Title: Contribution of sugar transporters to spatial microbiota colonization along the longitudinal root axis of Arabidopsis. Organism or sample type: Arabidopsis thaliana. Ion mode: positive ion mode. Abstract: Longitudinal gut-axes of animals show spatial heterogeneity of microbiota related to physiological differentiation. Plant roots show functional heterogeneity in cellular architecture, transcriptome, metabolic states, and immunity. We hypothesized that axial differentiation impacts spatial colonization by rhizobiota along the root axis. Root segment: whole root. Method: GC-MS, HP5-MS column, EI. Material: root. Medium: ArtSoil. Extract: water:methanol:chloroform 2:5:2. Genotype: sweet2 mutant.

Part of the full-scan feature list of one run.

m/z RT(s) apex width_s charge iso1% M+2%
97.1 938 2.0e4 2 - - -
187.1 938 2.0e4 2 - - -
159.1 938 1.8e4 1 1 20 10
143.0 938 1.7e4 2 - - -
81.1 938 1.7e4 2 - - -
98.1 938 1.7e4 2 - - -
217.1 938 2.7e4 2 - - -
361.2 938 2.0e4 2 1 36 16
259.1 957 2.0e4 3 1 25 -
258.1 960 1.1e5 2 1 22 6
159.1 960 3.9e4 2 1 15 -
243.1 960 3.2e4 2 1 22 -
322.1 965 1.5e4 4 1 33 21
207.0 966 1.5e4 6 1 22 14
205.1 966 3.2e4 4 - - -
103.1 966 2.7e4 5 - - -
217.1 966 1.1e5 4 - - -
73.1 966 1.1e5 5 1 10 -
218.1 966 2.9e4 5 - - -
319.1 966 2.1e4 5 - - -
129.0 966 2.0e4 4 - - -
361.2 966 7.9e4 2 1 34 20
204.1 966 4.1e4 2 - - -
169.0 966 1.7e4 2 1 16 -
271.1 966 1.6e4 2 1 25 26
305.1 975 1.0e5 2 1 31 15
217.1 975 1.0e5 2 1 21 9
73.1 975 6.8e4 2 1 9 -
191.1 975 5.0e4 2 1 19 10
265.1 975 2.5e4 2 1 26 17
204.1 975 2.1e4 2 - - -
318.1 975 5.7e4 2 - - -
319.1 975 2.4e4 2 - - -
319.1 986 2.1e4 2 1 30 15
314.3 1014 1.5e4 2 1 25 8
333.1 1018 2.2e4 2 1 30 18
357.2 1020 3.1e4 2 1 35 14
117.0 1023 5.4e5 2 1 10 5
132.0 1023 3.2e5 2 - - -
73.1 1023 2.9e5 2 1 10 -
129.0 1023 2.2e5 2 1 13 -
145.1 1023 2.2e5 2 1 14 -
75.0 1023 2.1e5 2 1 8 7
131.0 1023 8.1e4 2 - - -
133.0 1023 7.3e4 2 - - -
69.1 1023 4.4e4 2 - - -
116.0 1023 2.9e4 2 - - -
83.1 1023 2.9e4 2 - - -
97.1 1023 2.8e4 2 - - -
185.1 1023 2.7e4 2 1 18 -
257.2 1023 2.6e4 2 1 25 9
159.1 1023 2.5e4 2 1 15 6
95.1 1023 2.5e4 2 - - -
81.1 1023 2.2e4 2 - - -
98.1 1023 2.2e4 2 - - -
134.0 1023 1.9e4 2 - - -
71.1 1023 1.7e4 2 - - -
111.1 1023 1.7e4 2 - - -
171.1 1023 1.6e4 2 1 18 -
67.1 1023 1.5e4 2 - - -
341.3 1023 7.2e5 1 1 28 7
356.3 1023 9.6e4 1 1 29 8
201.1 1023 8.1e4 2 1 21 6
313.2 1023 4.8e4 1 1 25 -
297.3 1023 3.9e4 2 1 27 -
187.1 1023 2.7e4 2 - - -
143.0 1023 2.0e4 2 - - -
191.1 1026 1.7e4 2 1 19 19
299.1 1026 4.7e4 2 1 25 16
227.0 1026 3.9e4 2 1 20 -
315.1 1026 2.8e4 2 1 30 29
211.0 1026 2.5e4 2 1 18 -
243.1 1026 2.3e4 3 - - -
242.1 1027 3.4e4 2 - - -
156.1 1027 2.2e4 2 - - -
414.2 1027 1.1e5 1 1 34 17
325.1 1027 1.5e4 1 1 35 -
183.1 1027 1.5e4 2 1 20 -
128.0 1027 1.5e4 2 - - -
333.1 1032 2.2e4 2 - - -
73.1 1075 4.4e4 2 1 11 -
299.1 1075 3.4e4 2 1 26 16
387.2 1075 2.8e4 2 1 35 21
73.1 1094 3.3e4 3 - - -
281.0 1094 2.1e4 2 1 27 22
221.1 1094 2.0e4 2 1 23 14
355.1 1094 1.9e4 2 1 36 23
429.1 1094 1.7e4 2 1 42 30
318.1 1113 1.5e4 2 1 27 17
204.1 1141 7.0e4 2 1 22 10
217.1 1142 1.9e4 3 - - -
73.1 1148 3.7e4 3 1 11 -
355.1 1148 4.4e4 2 1 34 23
221.1 1148 3.4e4 2 - - -
281.0 1148 3.3e4 2 1 29 19
429.1 1148 2.2e4 2 1 39 28
186.1 1171 2.0e4 2 1 16 8
69.0 1197 2.2e4 2 1 10 -
217.1 1198 1.5e6 2 1 24 11
73.1 1198 9.6e5 2 1 9 11
147.1 1198 6.0e5 2 1 16 13
271.1 1198 6.0e5 2 1 25 12
169.1 1198 4.6e5 2 1 15 8
243.1 1198 3.3e5 2 1 23 29
103.1 1198 3.2e5 2 1 10 5
319.2 1198 3.0e5 2 - - -
129.0 1198 3.0e5 2 1 14 21
191.1 1198 2.3e5 2 1 18 10
331.2 1198 1.5e5 2 1 33 24
204.1 1198 1.4e5 2 - - -
205.1 1198 1.3e5 2 - - -
230.1 1198 1.2e5 2 - - -
320.2 1198 1.1e5 2 - - -
189.1 1198 1.1e5 2 1 22 -
229.1 1198 9.5e4 2 - - -
257.1 1198 9.2e4 2 1 25 -
133.0 1198 8.1e4 2 1 14 11
231.1 1198 8.1e4 2 - - -
157.0 1198 7.5e4 2 1 16 14
117.0 1198 7.4e4 2 1 10 12
305.1 1198 6.0e4 2 - - -
259.1 1198 5.8e4 2 1 20 11
143.0 1198 5.4e4 2 1 15 -
203.1 1198 4.9e4 2 - - -
155.1 1198 4.8e4 2 - - -
215.1 1198 4.2e4 2 - - -
247.1 1198 3.1e4 2 1 23 15
241.1 1198 2.8e4 2 - - -
232.1 1198 2.7e4 2 - - -
233.1 1198 2.7e4 2 - - -
101.0 1198 2.0e4 2 - - -
317.1 1198 1.9e4 2 - - -
199.0 1198 1.9e4 2 1 19 -
142.1 1198 1.8e4 2 - - -
177.0 1198 1.7e4 2 1 19 18
163.1 1198 1.6e4 2 1 17 15
113.0 1198 1.5e4 2 - - -
361.2 1198 4.8e6 2 1 34 17
437.2 1198 8.2e5 2 1 40 22
451.3 1198 3.5e5 2 1 42 21
221.1 1198 1.1e5 2 1 21 13
355.1 1198 8.1e4 2 1 37 24
207.0 1198 5.6e4 3 1 21 -
321.1 1198 5.3e4 2 1 26 8
281.0 1198 5.1e4 2 1 28 21
345.1 1198 4.5e4 2 1 35 -
291.1 1198 4.4e4 2 - - -
450.3 1198 3.9e4 2 - - -
347.2 1198 3.4e4 2 1 36 24
206.1 1198 3.3e4 2 - - -
306.1 1198 2.9e4 2 - - -
293.1 1198 2.7e4 2 1 27 -
435.2 1198 2.6e4 2 - - -
295.1 1198 2.5e4 2 1 30 21
183.0 1198 2.3e4 2 1 14 -
227.1 1198 2.0e4 2 - - -
307.1 1198 1.9e4 2 1 30 11
431.1 1198 1.8e4 2 1 34 -
145.1 1198 1.7e4 2 - - -
292.1 1198 1.6e4 2 - - -
102.1 1198 1.5e4 2 - - -
429.1 1198 5.9e4 2 1 43 -
341.0 1198 1.7e4 2 1 34 -
239.2 1201 1.5e4 2 1 21 -
239.2 1206 2.0e4 2 1 18 4
204.1 1207 2.3e4 2 1 25 11
185.1 1235 4.0e4 2 1 12 -
361.2 1235 1.7e4 2 1 32 18
204.1 1240 2.5e4 2 - - -
361.2 1240 2.0e4 2 1 31 17
217.1 1240 1.7e4 2 - - -
355.1 1244 6.4e4 2 1 36 25
221.1 1244 6.3e4 2 1 25 13
281.0 1244 5.6e4 2 1 29 19
73.1 1244 5.3e4 2 1 10 -
295.1 1244 2.1e4 2 1 31 18
341.0 1244 1.7e4 2 1 33 28
431.1 1244 1.6e4 2 1 28 14
429.1 1245 5.0e4 2 1 42 -
503.1 1245 1.9e4 2 1 50 -
267.2 1267 1.9e4 2 1 24 -
267.2 1272 2.1e4 3 - - -
204.1 1284 4.4e4 2 1 22 12
239.1 1284 2.3e4 2 1 15 6
217.1 1284 2.2e4 2 - - -
355.1 1288 7.2e4 2 1 35 26
221.1 1288 6.7e4 2 1 25 14
281.0 1288 6.1e4 2 1 31 18
73.1 1288 5.3e4 2 - - -
295.1 1288 2.3e4 2 - - -
503.2 1288 2.0e4 2 1 48 -
429.1 1288 4.9e4 2 1 42 29
341.0 1288 1.8e4 2 1 32 26
204.1 1297 4.8e4 2 1 22 10
217.1 1297 2.3e4 3 - - -
191.0 1297 1.7e4 3 - - -
73.1 1317 9.9e4 2 1 10 -
324.2 1317 8.8e4 2 1 29 12
361.2 1317 7.7e4 2 1 34 16
217.1 1317 7.3e4 2 1 25 13
